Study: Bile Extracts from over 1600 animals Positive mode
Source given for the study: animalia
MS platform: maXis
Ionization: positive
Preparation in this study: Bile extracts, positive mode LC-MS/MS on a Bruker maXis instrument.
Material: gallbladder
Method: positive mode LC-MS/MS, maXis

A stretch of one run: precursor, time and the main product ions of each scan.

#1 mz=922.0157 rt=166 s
mz <- c(104.1123, 216.0393, 301.0666, 305.1184, 404.9604, 789.9797, 922.0164)
intensity <- c(3, 3, 12, 4, 3, 4, 100)

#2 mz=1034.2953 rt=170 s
mz <- c(205.0453, 262.0176, 301.1447, 413.1498, 413.2651, 414.2715, 415.2776, 654.1307, 751.0764, 882.4304)
intensity <- c(7, 6, 13, 6, 100, 23, 9, 5, 6, 6)

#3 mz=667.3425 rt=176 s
mz <- c(102.0569, 133.0623, 162.0090, 168.1207, 200.1036, 213.0775, 230.0515, 230.1130, 231.1108, 264.1401, 272.1322, 297.1580, 298.1559, 300.1500, 325.1468, 326.1525, 334.1357, 413.2749, 438.2297, 621.9658, 622.0300, 665.3062)
intensity <- c(5, 6, 5, 4, 4, 7, 6, 100, 7, 5, 6, 37, 16, 7, 30, 5, 5, 5, 9, 5, 13, 6)

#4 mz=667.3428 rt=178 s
mz <- c(129.1055, 133.0608, 143.0838, 169.0649, 183.1554, 213.0893, 214.0852, 229.1526, 230.1136, 231.1156, 279.1273, 297.0808, 297.1570, 298.1626, 325.1485, 326.1487, 343.1926, 344.1956, 413.2686, 438.2507, 439.2490, 622.0385)
intensity <- c(6, 4, 4, 4, 3, 11, 3, 3, 100, 10, 3, 3, 30, 8, 30, 8, 10, 3, 6, 5, 3, 5)

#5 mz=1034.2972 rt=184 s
mz <- c(104.1118, 281.1247, 301.1381, 307.0700, 413.2653, 414.2664, 415.2845, 454.2744, 644.0023, 849.3261, 931.0106)
intensity <- c(4, 3, 13, 3, 100, 33, 9, 7, 3, 3, 4)

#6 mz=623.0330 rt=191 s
mz <- c(287.9473, 289.9420, 290.9264, 311.9475, 329.9565, 331.9537, 333.9486, 351.9579, 353.9539, 373.9662, 393.9697, 413.9782, 415.9714, 455.9892, 457.9773, 475.9938, 477.9895, 540.0074, 541.0044, 558.0173, 559.0193, 623.0323)
intensity <- c(6, 8, 7, 5, 6, 14, 5, 9, 6, 5, 27, 18, 14, 20, 7, 24, 37, 100, 11, 34, 6, 96)

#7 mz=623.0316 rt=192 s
mz <- c(204.9731, 269.9362, 274.9298, 287.9434, 289.9446, 331.9511, 349.9614, 351.9596, 353.9557, 393.9709, 395.9677, 413.9771, 415.9726, 455.9861, 457.9805, 475.9934, 477.9873, 478.9851, 540.0057, 541.0082, 558.0183, 623.0327)
intensity <- c(4, 4, 4, 6, 7, 12, 4, 9, 4, 25, 5, 12, 14, 17, 6, 23, 36, 6, 100, 12, 31, 85)

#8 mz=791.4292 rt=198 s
mz <- c(146.0603, 185.1283, 201.1220, 219.0731, 237.0863, 238.0903, 258.1466, 272.1602, 284.1927, 325.1803, 343.1964, 350.1728, 385.2000, 385.2387, 424.2466, 442.2661, 456.2709, 490.2245, 508.2330, 527.3550, 555.3501, 556.3611)
intensity <- c(18, 100, 23, 19, 94, 25, 18, 28, 27, 18, 34, 26, 16, 17, 22, 41, 24, 27, 22, 19, 40, 17)

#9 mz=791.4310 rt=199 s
mz <- c(146.0593, 157.1345, 185.1293, 201.1236, 219.0727, 237.0877, 238.0933, 253.1727, 258.1471, 272.1556, 284.2031, 325.1932, 343.2002, 350.1632, 424.2574, 442.2607, 456.2766, 490.2205, 508.2170, 508.2586, 527.3466, 555.3397)
intensity <- c(34, 15, 62, 20, 19, 100, 13, 15, 18, 14, 25, 22, 30, 15, 27, 35, 29, 20, 14, 18, 16, 21)

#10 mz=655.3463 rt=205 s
mz <- c(109.1027, 169.1381, 170.9972, 183.1484, 185.1334, 189.0134, 197.1207, 213.0664, 227.1591, 239.0724, 265.0801, 272.1551, 294.1959, 301.0817, 301.1452, 344.1607, 376.1934, 379.2711, 413.2657, 414.2654, 415.1762, 555.2408)
intensity <- c(3, 3, 6, 4, 4, 9, 6, 3, 3, 4, 4, 3, 4, 3, 20, 4, 4, 5, 100, 24, 3, 4)

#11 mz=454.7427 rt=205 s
mz <- c(129.1018, 130.0491, 147.0762, 167.0833, 169.0617, 184.1086, 200.1371, 211.0892, 212.1034, 213.1068, 228.1311, 260.1603, 270.1465, 280.1623, 297.1542, 298.1522, 325.1478, 325.1840, 326.1538, 410.2819, 413.2604, 438.2316)
intensity <- c(16, 30, 38, 9, 14, 14, 13, 7, 89, 18, 7, 18, 7, 10, 100, 15, 23, 29, 7, 10, 6, 8)

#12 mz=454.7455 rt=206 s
mz <- c(129.0997, 130.0500, 146.0641, 147.0537, 147.0766, 167.0818, 169.0486, 184.1053, 200.1376, 211.1240, 212.1005, 213.0919, 217.0941, 228.1337, 260.1613, 280.1558, 297.1542, 298.1532, 325.1569, 326.1704, 413.2727, 438.2287)
intensity <- c(23, 37, 9, 10, 27, 11, 16, 28, 27, 13, 88, 16, 9, 12, 24, 19, 100, 16, 52, 8, 9, 16)
